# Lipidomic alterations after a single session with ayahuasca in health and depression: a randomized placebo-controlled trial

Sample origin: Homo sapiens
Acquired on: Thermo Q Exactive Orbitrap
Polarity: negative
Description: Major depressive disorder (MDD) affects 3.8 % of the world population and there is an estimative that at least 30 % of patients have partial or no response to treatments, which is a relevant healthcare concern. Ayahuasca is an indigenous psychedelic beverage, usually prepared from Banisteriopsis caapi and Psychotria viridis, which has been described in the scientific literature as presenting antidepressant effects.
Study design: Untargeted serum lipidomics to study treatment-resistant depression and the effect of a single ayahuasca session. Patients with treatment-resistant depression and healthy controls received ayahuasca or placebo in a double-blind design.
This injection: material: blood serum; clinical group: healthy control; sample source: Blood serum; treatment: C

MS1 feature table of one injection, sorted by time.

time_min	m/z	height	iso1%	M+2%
6.39	313.2384	6.7e4	-	-
6.39	299.1866	6.1e4	-	-
6.41	127.0765	7.5e4	-	-
6.41	175.0977	6.3e4	-	-
6.42	216.9890	1.2e5	-	-
6.42	303.1814	7.8e4	-	-
6.42	316.9247	6.5e4	-	-
6.43	424.8564	8.6e4	-	-
6.43	145.0870	7.9e4	-	-
6.43	111.0200	7.7e4	-	-
6.43	347.1713	6.7e4	-	-
6.45	185.0279	6.4e4	-	-
6.45	197.1183	6.4e4	-	-
6.45	412.8741	6.2e4	-	-
6.47	435.8612	7.2e4	-	-
6.47	188.9719	6.5e4	-	-
6.47	197.0206	6.4e4	-	-
6.48	465.2729	1.2e5	-	-
6.48	299.1500	7.7e4	-	-
6.48	172.1062	6.5e4	-	-
6.49	234.9758	9.7e4	-	-
6.49	614.9844	8.8e4	-	-
6.49	332.8839	6.7e4	-	-
6.50	141.0115	2.8e5	-	-
6.50	279.9182	1.4e5	-	-
6.50	146.9601	1.4e5	-	-
6.50	149.0607	7.0e4	-	-
6.50	445.2437	6.7e4	-	-
6.52	257.2399	6.5e4	-	-
6.53	188.8976	1.7e5	-	-
6.53	524.9827	6.2e4	-	-
6.54	300.2627	7.7e4	-	-
6.54	189.0075	6.8e4	-	-
6.54	147.0133	6.6e4	-	-
6.54	403.1969	6.2e4	-	-
6.55	387.2028	9.0e4	-	-
6.55	314.8743	7.4e4	-	-
6.55	361.1871	7.2e4	-	-
6.57	253.1445	7.8e4	-	-
6.57	303.1452	6.2e4	-	-
6.57	319.0340	6.1e4	-	-
6.58	333.1556	6.5e4	-	-
6.59	157.0505	8.6e4	-	-
6.59	216.9856	7.2e4	-	-
6.59	136.0165	7.0e4	-	-
6.59	149.0095	7.0e4	-	-
6.60	141.0118	2.4e5	-	-
6.60	125.0432	1.2e5	-	-
6.60	139.0071	7.2e4	-	-
6.60	234.9287	6.5e4	-	-
6.61	217.0900	1.0e5	-	-
6.61	469.3116	9.1e4	-	-
6.61	327.2542	7.1e4	-	-
6.61	189.9797	6.3e4	-	-
6.63	141.0626	1.0e5	-	-
6.63	216.9206	9.9e4	-	-
6.63	838.5603	8.2e4	-	-
6.63	116.0798	8.0e4	-	-
6.63	217.0215	6.3e4	-	-
6.64	216.9170	1.4e5	-	-
6.64	290.9061	1.0e5	-	-
6.64	371.1708	7.2e4	-	-
6.64	301.1658	6.4e4	-	-
6.65	347.8783	8.7e4	-	-
6.65	233.9786	8.2e4	-	-
6.65	512.8381	7.6e4	-	-
6.65	572.8048	7.6e4	-	-
6.65	331.1763	6.9e4	-	-
6.65	283.1916	6.9e4	-	-
6.65	479.3226	6.2e4	-	-
6.66	176.9810	9.5e4	-	-
6.66	157.0356	7.5e4	-	-
6.66	257.2396	7.3e4	-	-
6.66	183.0047	6.9e4	-	-
6.66	209.0673	6.2e4	-	-
6.68	279.9181	1.8e5	-	-
6.68	285.2074	1.0e5	-	-
6.68	336.9522	8.8e4	-	-
6.68	147.0134	6.2e4	-	-
6.68	471.2623	6.1e4	-	-
6.69	415.2337	9.1e4	-	-
6.69	301.0778	8.3e4	-	-
6.69	178.1238	8.0e4	-	-
6.69	172.1061	6.8e4	-	-
6.70	311.2958	9.2e4	-	-
6.70	223.7984	8.0e4	-	-
6.70	185.0278	6.2e4	-	-
6.71	418.9132	7.8e4	-	-
6.73	169.0170	7.3e4	-	-
6.73	531.2833	6.3e4	-	-
6.73	127.0765	6.1e4	-	-
6.74	442.8667	1.1e5	-	-
6.74	225.1134	8.3e4	-	-
6.74	127.9965	7.7e4	-	-
6.74	407.2651	7.2e4	-	-
6.74	513.3033	6.2e4	-	-
6.74	216.9859	6.2e4	-	-
6.75	478.9337	6.8e4	-	-
6.75	215.1653	6.6e4	-	-
6.76	141.0628	9.3e4	-	-
6.76	291.0078	7.5e4	-	-
6.79	393.9048	1.1e5	-	-
6.80	213.1135	8.3e4	-	-
6.80	171.0664	6.6e4	-	-
6.80	435.8612	6.6e4	-	-
6.80	433.2079	6.1e4	-	-
6.81	259.1188	8.7e4	-	-
6.82	569.2228	6.8e4	-	-
6.82	593.2778	6.7e4	-	-
6.84	141.0611	1.3e5	-	-
6.84	149.0095	7.8e4	-	-
6.85	141.0115	2.4e5	-	-
6.85	122.0329	9.7e4	-	-
6.85	216.9204	9.6e4	-	-
6.85	140.9737	9.0e4	-	-
6.85	391.3160	7.9e4	-	-
6.85	479.3229	7.2e4	-	-
6.86	242.1762	1.8e5	-	-
6.86	217.1081	8.6e4	-	-
6.86	424.8563	8.1e4	-	-
6.86	300.2628	7.4e4	-	-
6.87	165.0408	8.9e4	-	-
6.87	127.9966	6.5e4	-	-
6.89	378.9852	9.0e4	-	-
6.89	275.0263	7.6e4	-	-
6.89	301.1658	7.6e4	-	-
6.89	225.1495	6.4e4	-	-
6.89	389.1821	6.4e4	-	-
6.89	534.8210	6.2e4	-	-
6.90	211.9314	8.4e4	-	-
6.90	431.2291	6.1e4	-	-
6.91	257.1397	1.0e5	-	-
6.93	201.0208	8.0e4	-	-
6.93	412.9505	7.1e4	-	-
6.95	141.0116	2.5e5	-	-
6.95	117.0558	7.3e4	-	-
6.96	146.9597	1.2e5	-	-
6.96	433.9554	9.3e4	-	-
6.96	285.2073	7.8e4	-	-
6.97	118.0411	1.0e5	-	-
6.97	243.1602	8.7e4	-	-
6.97	189.0074	7.3e4	-	-
6.98	112.0016	7.7e4	-	-
6.98	492.2469	7.3e4	-	-
6.98	550.8400	7.2e4	-	-
7.00	165.0409	6.7e4	-	-
7.00	301.1295	6.6e4	-	-
7.01	636.3494	1.4e5	-	-
7.01	209.0673	6.3e4	-	-
7.02	216.9890	1.1e5	-	-
7.02	356.9770	9.0e4	-	-
7.02	361.0121	7.2e4	-	-
7.02	253.1445	6.5e4	-	-
7.02	111.0200	6.5e4	-	-
7.03	213.1136	6.4e4	-	-
7.03	142.9098	6.2e4	-	-
7.06	178.1238	7.1e4	-	-
7.06	290.9062	6.9e4	-	-
7.06	371.1708	6.3e4	-	-
7.07	467.2864	1.2e5	-	-
7.07	146.9720	1.1e5	-	-
7.07	140.9735	1.1e5	-	-
7.07	352.9489	8.2e4	-	-
7.07	412.8741	6.2e4	-	-
7.08	393.2782	1.6e5	-	-
7.08	391.3159	8.9e4	-	-
7.08	221.8004	7.7e4	-	-
7.08	490.8733	7.1e4	-	-
7.08	361.1869	6.7e4	-	-
7.08	147.0133	6.6e4	-	-
7.09	279.9181	1.4e5	-	-
7.09	218.9634	8.6e4	-	-
7.09	387.2027	7.2e4	-	-
7.09	298.1565	7.0e4	-	-
7.09	139.0071	7.0e4	-	-
7.09	448.8467	6.7e4	-	-
7.09	182.9886	6.4e4	-	-
7.11	125.9001	1.5e5	-	-
7.11	513.3030	1.4e5	-	-
7.11	510.3295	1.2e5	-	-
7.11	241.1809	8.4e4	-	-
7.11	375.2938	8.1e4	-	-
7.11	176.9811	7.2e4	-	-
7.11	259.1554	7.0e4	-	-
7.11	415.2340	6.8e4	-	-
7.12	251.1484	8.6e4	-	-
7.13	141.0627	1.1e5	-	-
7.13	789.6129	6.7e4	-	-
7.13	293.9455	6.4e4	-	-
7.14	408.8699	1.0e5	-	-
7.14	219.9992	7.6e4	-	-
7.14	217.0201	6.8e4	-	-
7.14	230.0282	6.6e4	-	-
7.14	141.0265	6.1e4	-	-
7.16	369.3010	7.5e4	-	-
7.16	169.0170	6.9e4	-	-
7.16	128.0047	6.2e4	-	-
7.17	445.2432	6.8e4	-	-
7.18	146.9593	1.1e5	-	-
7.18	257.1033	8.1e4	-	-
